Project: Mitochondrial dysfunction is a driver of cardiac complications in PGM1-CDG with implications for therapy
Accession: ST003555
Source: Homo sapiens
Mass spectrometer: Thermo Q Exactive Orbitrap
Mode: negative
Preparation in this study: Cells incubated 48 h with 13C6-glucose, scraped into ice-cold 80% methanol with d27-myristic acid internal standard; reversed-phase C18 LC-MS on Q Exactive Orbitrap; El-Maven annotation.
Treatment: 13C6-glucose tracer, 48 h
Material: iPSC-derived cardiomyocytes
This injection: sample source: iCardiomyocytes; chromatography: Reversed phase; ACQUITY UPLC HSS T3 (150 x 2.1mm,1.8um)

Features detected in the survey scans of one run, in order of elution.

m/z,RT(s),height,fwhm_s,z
529.302,1775,1.9e6,10,1
415.354,1775,9.9e5,19,1
221.308,1776,4.9e6,8,-
220.302,1776,1.2e6,10,-
430.365,1776,5.4e6,12,1
293.179,1776,2.9e6,10,1
370.343,1777,1.2e6,13,1
359.254,1777,1.2e6,11,1
336.217,1777,6.8e5,12,-
270.207,1778,1.0e6,13,1
262.181,1778,7.8e5,13,-
466.365,1778,5.7e5,11,-
430.329,1779,1.2e6,30,-
295.202,1779,1.2e6,16,1
297.243,1780,2.9e6,13,1
199.170,1780,2.9e6,11,1
421.307,1780,1.2e6,17,1
326.187,1781,3.0e6,12,1
324.254,1781,1.2e6,14,1
130.944,1782,1.3e7,4,-
327.179,1782,7.5e5,12,-
362.254,1783,3.3e6,13,1
269.187,1783,6.6e5,9,-
205.160,1784,7.6e6,10,1
439.318,1784,1.2e6,28,1
165.041,1784,1.1e6,10,-
379.296,1784,1.0e6,14,1
455.349,1784,6.0e5,16,-
325.183,1786,1.6e7,12,-
346.249,1786,1.8e6,12,1
130.944,1786,1.3e7,6,-
428.313,1786,1.1e6,11,1
192.139,1787,9.1e5,14,-
414.286,1787,8.8e5,15,-
380.280,1788,6.4e6,9,1
319.227,1788,6.3e5,21,-
498.355,1788,5.4e5,12,-
139.076,1789,2.8e6,12,1
389.257,1789,1.5e6,12,1
320.259,1789,5.9e5,13,-
168.176,1789,5.6e5,9,-
213.197,1789,5.4e5,15,-
413.302,1789,1.7e7,10,1
422.383,1789,7.1e5,16,-
272.223,1790,3.5e6,11,1
296.222,1790,2.6e6,12,1
399.286,1790,1.0e6,15,1
482.360,1790,5.7e5,12,-
284.223,1791,5.7e6,13,1
422.338,1791,5.5e5,14,-
320.199,1791,4.8e5,11,-
340.248,1792,9.4e5,13,1
330.228,1792,8.2e5,13,-
247.170,1792,5.2e5,10,-
407.291,1793,1.0e6,13,-
653.301,1793,6.4e5,9,1
429.333,1794,1.8e6,11,1
347.269,1794,7.4e5,13,-
129.056,1795,2.3e6,18,-
453.333,1795,2.1e6,12,1
227.213,1795,6.8e5,14,-
297.254,1796,1.3e6,12,1
441.297,1796,1.1e6,10,1
425.338,1796,7.1e5,21,1
421.379,1797,2.5e6,16,-
433.307,1797,2.0e6,11,1
337.205,1797,5.9e5,10,-
500.371,1797,5.1e5,21,-
424.343,1797,1.6e6,17,1
397.307,1798,2.5e6,13,1
130.944,1798,1.2e7,6,-
337.285,1798,1.3e6,14,1
362.269,1798,7.1e5,22,-
371.291,1799,2.7e6,10,1
335.270,1799,1.2e6,17,-
424.307,1799,9.4e5,17,1
391.332,1799,4.9e5,19,-
550.459,1801,1.1e6,10,1
485.360,1802,1.2e6,14,1
531.318,1804,5.6e5,10,-
339.199,1804,9.5e6,11,1
483.344,1804,1.3e6,21,-
505.302,1805,2.0e6,10,1
413.338,1805,1.3e6,14,1
320.259,1805,1.1e6,9,1
353.316,1805,6.5e5,12,-
380.280,1805,1.2e7,9,1
356.235,1805,7.2e5,8,1
269.187,1805,5.4e5,13,-
461.152,1806,3.7e6,58,1
401.130,1806,1.7e6,51,1
368.280,1806,1.4e6,13,1
467.349,1806,1.3e6,21,-
376.270,1806,3.3e6,12,1
437.108,1806,5.8e5,27,-
87.045,1808,1.7e7,3,-
271.228,1808,2.7e6,14,1
272.223,1808,2.6e6,9,1
463.149,1808,5.5e5,41,-
653.301,1808,7.9e5,9,1
484.376,1808,5.8e5,12,-
299.233,1809,4.4e6,10,1
342.264,1809,1.1e6,10,1
250.343,1809,3.5e6,4,-
429.297,1809,1.4e6,12,1
130.944,1810,1.1e7,3,-
369.275,1810,2.3e6,12,1
238.343,1810,3.0e6,2,-
455.328,1810,7.2e5,10,-
251.346,1811,5.9e5,13,-
299.259,1812,1.3e6,16,-
225.186,1812,9.3e5,15,-
405.287,1812,1.8e6,9,1
376.262,1812,1.2e6,9,1
340.285,1812,5.3e5,12,-
283.239,1813,4.3e6,13,1
238.343,1813,4.2e6,3,1
142.124,1813,3.9e6,13,1
250.343,1813,3.8e6,9,-
197.155,1813,2.0e6,10,1
237.336,1813,1.2e6,10,-
386.290,1813,7.9e5,13,1
405.311,1813,7.4e5,10,1
365.280,1813,1.9e6,11,1
249.336,1813,8.9e5,13,-
481.329,1814,1.1e6,21,1
393.311,1815,2.1e6,12,1
493.328,1815,7.1e5,12,1
441.370,1815,7.8e5,17,1
388.285,1815,6.1e5,11,-
442.292,1815,5.9e5,10,-
319.227,1816,1.3e6,13,1
384.254,1816,5.0e5,12,-
411.286,1817,8.9e5,14,1
213.186,1817,8.7e5,21,-
130.944,1818,1.1e7,17,-
284.223,1818,5.8e6,11,1
345.194,1818,7.2e5,8,-
487.354,1819,5.7e5,24,-
416.301,1819,1.9e6,20,-
431.313,1819,1.6e6,11,1
371.291,1819,1.1e6,13,1
406.296,1819,6.8e5,15,-
351.253,1819,6.6e5,9,-
428.349,1820,4.4e6,10,1
114.092,1820,2.3e6,23,1
391.274,1820,1.4e6,21,1
368.328,1821,2.3e6,11,1
196.171,1821,2.0e6,16,1
481.401,1822,7.2e5,16,1
468.381,1823,7.1e5,11,1
426.370,1823,5.4e5,37,-
354.264,1824,5.4e6,11,1
408.359,1824,6.1e5,13,1
397.307,1824,1.3e6,20,1
113.022,1825,1.6e6,219,-
417.333,1825,1.3e6,20,1
381.275,1825,4.9e5,14,-
417.305,1825,4.9e5,20,-
415.354,1825,1.2e6,28,1
455.349,1826,5.5e5,17,-
158.119,1827,1.4e7,31,-
415.317,1827,1.3e7,23,1
427.318,1827,5.4e6,14,1
471.380,1827,6.3e5,26,-
227.213,1828,7.4e6,14,1
304.228,1828,1.2e6,16,1
403.273,1828,8.9e5,15,1
486.391,1828,7.3e5,36,-
401.302,1828,1.3e6,56,1
139.076,1828,1.2e6,16,-
496.412,1830,2.9e6,12,1
413.374,1831,4.8e6,12,1
240.233,1831,7.7e5,10,1
248.202,1831,2.5e6,10,1
225.197,1831,4.7e5,12,-
272.223,1832,1.2e6,10,1
234.976,1832,6.5e5,61,-
251.201,1832,2.9e6,11,1
403.296,1832,1.2e6,13,-
335.270,1832,1.2e6,11,1
101.061,1833,1.0e6,311,-
463.317,1834,2.1e6,13,1
434.302,1834,6.9e5,16,-
340.285,1834,4.9e5,11,-
130.944,1835,9.3e6,8,-
345.282,1835,3.1e6,45,1
108.996,1835,1.4e6,88,-
159.122,1835,1.2e6,37,-
470.368,1835,4.8e5,18,-
115.921,1835,1.6e7,3,-
501.355,1835,9.0e5,14,1
409.343,1836,8.8e5,21,1
421.307,1836,2.4e6,13,1
486.428,1836,5.6e5,12,1
526.459,1838,1.2e6,21,1
423.359,1839,7.2e5,10,-
438.359,1839,1.6e7,10,1
115.921,1839,1.6e7,2,-
378.337,1839,4.4e6,8,1
424.343,1839,6.3e5,12,1
213.186,1840,5.3e5,8,-
172.098,1841,2.9e6,14,1
338.269,1841,9.8e5,7,-
369.275,1842,1.6e6,14,1
123.012,1842,6.0e5,54,-
599.320,1843,6.1e5,9,-
499.339,1843,6.7e5,8,-
125.097,1843,5.0e5,7,-
489.277,1845,3.3e6,8,1
414.314,1845,9.5e5,15,-
403.317,1845,8.1e5,43,-
324.253,1845,6.0e5,7,-
401.338,1845,1.4e6,9,1
253.370,1845,1.1e6,2,-
429.397,1845,7.3e5,11,-
593.648,1846,5.4e5,9,-
130.944,1846,1.6e7,9,-
530.370,1846,8.6e5,13,-
682.768,1846,6.8e5,5,-
521.591,1846,5.1e5,15,-
598.675,1846,5.0e5,7,-
509.768,1847,7.9e5,5,-
677.730,1847,5.3e5,9,-
633.716,1847,5.2e6,9,1
483.380,1847,2.4e6,15,1
632.709,1847,1.4e6,8,-
254.923,1847,1.1e6,4,-
301.379,1847,9.6e5,11,-
239.060,1847,7.5e5,11,-
725.725,1847,6.4e5,9,-
608.660,1847,5.2e5,9,-
473.282,1848,1.7e7,8,1
116.929,1848,4.5e6,9,-
610.675,1848,2.5e6,8,1
759.663,1848,2.0e6,11,1
678.737,1848,1.6e6,6,1
432.384,1848,1.4e6,8,1
609.668,1848,9.1e5,5,-
578.532,1848,8.4e5,12,-
773.678,1848,7.6e5,9,1
778.706,1848,6.0e5,13,-
663.737,1848,5.9e5,9,-
349.351,1848,5.6e5,14,-
98.939,1848,5.4e5,19,-
354.272,1848,5.1e5,13,-
537.586,1848,5.0e5,11,-
586.646,1849,1.6e7,15,1
506.731,1849,9.3e6,9,-
313.385,1849,9.0e6,12,-
413.496,1849,5.3e6,14,1
336.373,1849,4.8e6,18,1
600.661,1849,4.7e6,15,-
585.640,1849,4.3e6,15,-
287.368,1849,3.1e6,11,-
531.731,1849,3.0e6,14,1
312.379,1849,2.0e6,10,-
700.731,1849,1.8e6,15,1
599.655,1849,1.7e6,14,-
530.725,1849,1.3e6,14,-
286.362,1849,1.2e6,6,-
893.648,1849,1.1e6,10,-
504.718,1849,1.1e6,5,-
255.556,1849,9.8e5,4,-
290.347,1849,9.4e5,9,-
664.721,1849,9.1e5,13,1
745.647,1849,7.2e5,6,-
529.719,1849,6.1e5,10,-
250.346,1849,8.8e6,11,-
300.376,1849,4.5e6,13,-
505.725,1849,2.8e6,8,-
257.378,1849,2.5e6,9,-
364.373,1849,2.4e6,13,-
350.358,1849,1.6e6,14,-
412.490,1849,1.4e6,13,-
584.633,1849,1.0e6,14,-
596.696,1849,8.1e5,7,-
612.690,1849,6.5e5,5,-
576.647,1849,6.5e5,7,-
578.657,1849,5.6e5,8,-
475.354,1849,4.9e5,36,-
413.374,1850,6.6e6,7,1
249.340,1850,3.0e6,11,-
382.295,1850,2.1e6,13,1
335.367,1850,1.8e6,15,-
299.370,1850,1.2e6,14,-
240.233,1850,1.0e6,5,-
468.381,1850,7.5e5,6,-
483.538,1850,7.2e5,6,-
564.475,1850,5.2e5,7,-
346.238,1850,4.9e5,6,-
248.333,1850,1.4e6,6,1
694.695,1850,5.6e5,10,-
658.684,1850,5.4e5,13,-
299.258,1850,5.1e5,10,-
577.654,1851,1.7e6,10,-
253.821,1851,1.0e6,7,-
376.321,1851,9.6e5,11,-
363.367,1851,7.7e5,11,-
369.240,1851,6.4e5,7,-
288.372,1851,5.4e5,7,-
247.327,1851,4.8e5,6,-
130.944,1851,1.3e7,3,-
254.395,1851,8.8e5,5,-
698.295,1851,7.1e5,16,1
662.706,1851,6.3e5,11,-
286.238,1851,5.8e5,6,-
699.724,1851,5.4e5,14,-
227.201,1852,4.8e6,3,1
601.665,1852,1.9e6,15,-
254.923,1852,9.6e5,6,-
271.228,1852,5.5e5,11,-
580.339,1852,5.2e5,10,-
894.651,1852,6.0e5,10,-
227.201,1854,5.4e6,10,1
110.976,1854,1.5e6,187,-
558.420,1854,1.2e6,140,-
145.014,1854,9.0e5,19,-
253.821,1854,7.5e5,6,-
482.580,1854,5.0e5,5,-
648.726,1854,6.4e5,9,-
353.268,1855,1.5e6,9,-
253.376,1855,7.1e5,14,-
442.365,1855,4.8e5,13,-
254.378,1855,1.1e7,5,1
254.380,1855,4.5e6,6,1
253.371,1855,3.5e6,5,-
254.385,1855,1.8e6,12,-
255.381,1855,1.5e6,7,-
253.373,1855,1.3e6,7,-
573.623,1855,7.3e5,5,-
252.365,1855,5.8e5,5,-
253.377,1855,5.4e5,5,-
318.243,1856,1.1e7,8,1
254.382,1856,2.4e6,6,1
152.035,1856,7.8e5,388,-
381.259,1856,6.8e5,20,-
650.518,1856,6.6e5,9,1
455.422,1856,6.4e5,7,-
301.217,1857,2.6e6,8,1
321.254,1858,5.0e5,5,-
100.934,1858,6.0e6,253,-
643.675,1858,1.1e6,5,1
572.436,1858,6.1e5,27,-
130.944,1859,1.3e7,7,-
73.030,1859,1.8e6,219,-
448.318,1859,3.1e6,11,1
455.349,1859,7.4e5,16,1
388.296,1860,2.2e6,11,1
253.359,1860,8.2e5,2,-
130.944,1860,1.3e7,6,-
277.217,1862,6.1e5,10,-
397.307,1863,1.6e6,11,1
339.301,1864,2.3e6,11,1
454.365,1865,5.5e5,13,-
378.337,1865,8.0e6,10,1
415.317,1865,5.4e6,11,1
355.296,1865,4.1e6,12,1
424.343,1865,1.3e6,10,1
394.344,1865,6.2e5,11,-
383.174,1866,4.1e6,20,1
323.153,1866,1.1e6,17,-
819.515,1866,5.9e5,42,-
443.349,1866,5.8e5,59,1
414.314,1866,1.8e6,13,-
415.354,1866,8.4e5,13,1
384.173,1866,5.0e5,22,-
416.311,1867,5.5e5,13,-
481.401,1867,1.2e6,10,-
759.664,1870,1.7e6,11,1
773.679,1870,6.1e5,11,1
125.097,1870,5.4e5,13,-
254.249,1870,3.6e6,10,1
509.394,1870,5.4e5,9,1
806.733,1870,5.0e5,8,1
130.944,1871,1.3e7,5,-
314.269,1871,8.6e5,10,1
578.491,1871,7.1e5,16,1
253.217,1873,7.6e6,12,1
141.017,1873,6.1e6,125,-
439.318,1873,1.5e6,13,1
454.354,1874,6.9e5,14,1
411.322,1875,7.6e5,14,1
556.386,1876,1.5e6,14,1
447.344,1876,8.5e5,11,1
116.929,1878,5.1e6,194,-
395.364,1878,1.6e6,17,1
431.341,1878,1.3e6,9,1
220.207,1878,6.5e5,12,-
269.260,1878,5.1e5,15,-
455.385,1879,1.0e7,13,1
341.280,1879,7.1e5,11,-
532.389,1879,6.5e5,14,-
460.318,1879,4.8e5,9,-
170.119,1880,2.8e6,16,-
556.434,1880,6.7e5,16,-
485.360,1880,5.2e5,44,-
238.217,1881,8.3e5,13,1
363.277,1881,5.5e5,14,-
387.322,1882,5.7e6,15,1
